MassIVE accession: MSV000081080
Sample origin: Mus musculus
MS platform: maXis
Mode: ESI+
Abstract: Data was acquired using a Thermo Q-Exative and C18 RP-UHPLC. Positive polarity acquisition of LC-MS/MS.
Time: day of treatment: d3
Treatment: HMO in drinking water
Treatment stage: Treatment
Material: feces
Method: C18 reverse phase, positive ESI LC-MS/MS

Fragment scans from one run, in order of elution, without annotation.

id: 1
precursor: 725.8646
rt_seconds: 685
M/Z|RA
725.861|999
706.180|149
706.854|149
438.306|81
186.136|79
706.507|72
525.871|71
574.914|71
707.195|64
467.335|63
END

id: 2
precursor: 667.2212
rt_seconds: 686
M/Z|RA
667.219|999
657.473|389
158.974|375
453.318|343
117.036|296
431.295|293
467.330|289
613.198|286
607.442|271
634.103|271
END

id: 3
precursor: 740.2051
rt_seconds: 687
M/Z|RA
740.204|999
491.343|43
295.220|40
313.210|39
431.305|29
737.529|28
186.132|28
438.311|27
157.124|27
736.543|27
END

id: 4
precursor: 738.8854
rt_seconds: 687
M/Z|RA
518.361|999
467.329|973
737.023|928
175.140|915
720.163|863
351.744|811
431.298|798
157.110|779
179.124|779
438.812|779
END

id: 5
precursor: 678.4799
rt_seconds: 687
M/Z|RA
549.366|999
671.597|963
90.979|926
525.881|926
462.291|903
327.231|891
438.338|866
512.387|866
656.404|854
535.346|831
END

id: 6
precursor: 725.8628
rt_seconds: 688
M/Z|RA
725.862|999
706.183|41
380.261|39
505.358|37
273.198|36
467.328|35
438.307|33
679.494|30
525.373|30
496.351|29
END

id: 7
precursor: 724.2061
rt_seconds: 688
M/Z|RA
496.354|999
438.305|910
117.097|740
505.356|727
721.184|722
467.834|642
175.139|611
351.238|602
409.284|589
342.234|580
END

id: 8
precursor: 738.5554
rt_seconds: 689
M/Z|RA
489.336|999
438.313|980
186.137|792
380.758|766
429.300|766
467.332|716
736.190|716
175.150|710
737.031|704
496.355|691
END

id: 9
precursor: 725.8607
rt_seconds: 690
M/Z|RA
725.862|999
409.282|43
563.406|43
380.267|35
496.351|28
389.268|25
505.353|20
175.140|18
525.867|18
467.325|17
END

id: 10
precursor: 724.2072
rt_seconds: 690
M/Z|RA
438.301|999
233.185|628
525.371|610
447.308|492
505.357|481
496.855|449
679.487|405
526.378|383
496.348|371
621.447|370
END

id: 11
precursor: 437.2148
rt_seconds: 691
M/Z|RA
437.212|999
163.010|149
325.227|147
303.136|141
327.241|141
368.196|139
160.128|137
213.018|128
203.078|122
141.017|120
END

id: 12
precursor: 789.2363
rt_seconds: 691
M/Z|RA
789.244|999
740.540|159
438.326|103
409.796|87
518.361|87
158.978|76
591.926|74
90.981|73
99.083|73
740.869|70
END

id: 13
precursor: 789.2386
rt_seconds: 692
M/Z|RA
789.239|999
740.210|151
740.534|138
460.833|119
621.450|100
561.377|85
758.063|85
770.506|79
352.003|78
475.323|77
END

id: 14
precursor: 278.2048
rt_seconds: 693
M/Z|RA
191.097|999
205.111|799
117.074|496
218.119|477
233.144|464
155.093|442
91.056|334
178.086|304
203.099|300
129.076|296
END

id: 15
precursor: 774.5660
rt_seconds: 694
M/Z|RA
774.564|999
725.529|507
725.866|297
726.193|284
540.379|228
726.539|160
505.362|135
511.845|105
477.343|101
391.270|97
END

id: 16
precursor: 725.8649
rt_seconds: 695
M/Z|RA
725.865|999
467.328|30
525.876|26
380.263|24
447.314|21
525.375|20
409.792|18
389.271|18
438.816|17
409.290|15
END

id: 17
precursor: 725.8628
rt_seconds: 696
M/Z|RA
725.862|999
409.283|30
438.308|29
525.373|29
447.309|24
380.261|23
554.395|22
351.239|22
157.107|20
467.332|20
END

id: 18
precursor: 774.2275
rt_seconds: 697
M/Z|RA
774.231|999
725.524|242
725.861|211
726.195|200
726.529|134
726.852|114
540.367|91
419.284|72
482.378|69
763.825|69
END

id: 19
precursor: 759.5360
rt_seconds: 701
M/Z|RA
759.538|999
431.309|156
717.264|146
756.484|142
642.453|130
99.087|127
525.865|113
731.174|113
525.358|107
547.882|104
END

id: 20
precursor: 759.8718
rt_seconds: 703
M/Z|RA
759.873|999
373.231|151
754.848|79
635.022|75
327.353|74
342.729|73
496.354|67
117.092|66
758.361|66
322.211|65
END

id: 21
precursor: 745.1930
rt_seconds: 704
M/Z|RA
745.192|999
725.853|133
725.525|95
438.294|74
726.183|68
389.258|61
467.322|54
583.408|54
737.536|52
703.492|48
END

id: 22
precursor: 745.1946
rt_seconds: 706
M/Z|RA
745.194|999
725.513|95
438.806|75
409.272|73
380.255|62
467.322|62
726.178|58
525.372|57
409.776|52
505.342|52
END

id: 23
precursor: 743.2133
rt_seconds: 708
M/Z|RA
467.321|999
554.901|760
157.134|680
737.520|647
409.282|605
554.394|600
233.177|577
351.746|577
467.832|563
186.131|554
END

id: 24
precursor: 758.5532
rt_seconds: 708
M/Z|RA
380.256|999
488.327|976
117.096|968
375.243|944
518.856|913
467.326|905
373.250|804
409.284|780
489.333|780
99.086|749
END

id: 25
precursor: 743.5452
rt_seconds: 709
M/Z|RA
467.324|999
409.275|899
438.300|653
496.852|615
467.824|606
525.879|532
563.396|491
525.359|482
496.344|476
737.532|473
END

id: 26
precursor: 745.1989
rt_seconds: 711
M/Z|RA
745.200|999
438.300|49
186.128|45
409.281|43
525.367|35
737.523|35
467.321|34
496.342|33
409.788|33
380.255|32
END

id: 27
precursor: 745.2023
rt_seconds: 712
M/Z|RA
745.200|999
438.304|61
409.281|38
467.325|32
447.305|31
679.478|30
380.259|30
496.342|30
525.373|28
737.527|26
END

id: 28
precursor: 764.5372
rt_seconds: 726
M/Z|RA
764.530|999
389.256|188
728.984|174
447.294|152
745.529|151
745.172|130
680.468|129
467.318|126
744.736|121
762.857|117
END

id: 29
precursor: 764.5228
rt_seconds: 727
M/Z|RA
764.525|999
409.766|108
554.367|94
467.312|85
563.374|80
313.200|75
115.078|72
679.460|70
738.508|63
186.132|60
END

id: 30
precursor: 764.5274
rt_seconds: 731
M/Z|RA
764.524|999
496.329|61
505.337|49
583.384|47
438.292|43
525.360|43
380.754|43
563.382|43
467.815|37
612.419|37
END

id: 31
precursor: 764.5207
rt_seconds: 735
M/Z|RA
764.522|999
467.314|120
737.500|59
389.258|55
447.293|55
583.386|51
496.825|48
409.768|44
496.329|43
409.267|42
END

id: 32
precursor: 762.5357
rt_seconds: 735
M/Z|RA
438.286|999
409.264|939
467.303|853
563.371|782
621.414|757
496.835|732
583.391|596
497.332|580
351.231|550
438.791|535
END

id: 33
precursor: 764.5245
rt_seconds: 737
M/Z|RA
764.523|999
467.302|68
467.799|66
438.284|60
555.371|41
447.294|40
670.453|35
496.325|33
467.831|33
621.420|29
END

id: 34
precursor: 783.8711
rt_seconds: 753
M/Z|RA
783.870|999
467.311|106
350.717|103
496.324|102
505.335|87
524.331|85
206.143|84
679.448|82
287.124|81
380.271|78
END

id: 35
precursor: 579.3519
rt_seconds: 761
M/Z|RA
579.346|999
217.035|138
251.016|120
228.109|115
348.045|112
373.235|111
230.058|105
269.016|105
327.224|105
187.907|103
END

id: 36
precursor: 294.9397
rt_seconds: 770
M/Z|RA
115.963|999
117.959|431
135.971|264
133.975|155
229.956|143
117.841|120
254.287|111
138.053|108
121.950|103
193.123|103
END

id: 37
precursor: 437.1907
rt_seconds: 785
M/Z|RA
437.190|999
435.324|208
325.208|175
162.994|161
371.176|145
132.995|140
267.143|125
271.106|123
435.225|121
301.055|111
END

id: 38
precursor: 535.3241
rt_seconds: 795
M/Z|RA
535.323|999
301.212|386
280.915|116
533.299|110
112.018|104
163.009|102
227.035|102
233.076|102
385.284|102
176.039|100
END

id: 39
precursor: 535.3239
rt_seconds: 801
M/Z|RA
535.324|999
301.210|187
533.330|138
156.986|114
298.852|112
255.060|109
162.997|108
390.075|99
302.236|94
349.087|94
END

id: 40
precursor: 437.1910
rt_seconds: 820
M/Z|RA
437.193|999
327.228|199
259.104|184
432.232|141
301.111|139
154.061|133
303.100|129
233.004|124
325.216|122
371.222|120
END

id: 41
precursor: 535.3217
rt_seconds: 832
M/Z|RA
535.324|999
301.211|162
198.991|145
275.165|140
86.038|132
287.757|123
114.137|117
184.886|114
273.097|106
196.001|99
END

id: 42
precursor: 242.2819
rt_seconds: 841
M/Z|RA
142.157|999
242.282|814
186.220|396
100.110|322
184.204|217
143.160|128
130.157|121
128.140|56
187.224|46
132.165|33
END
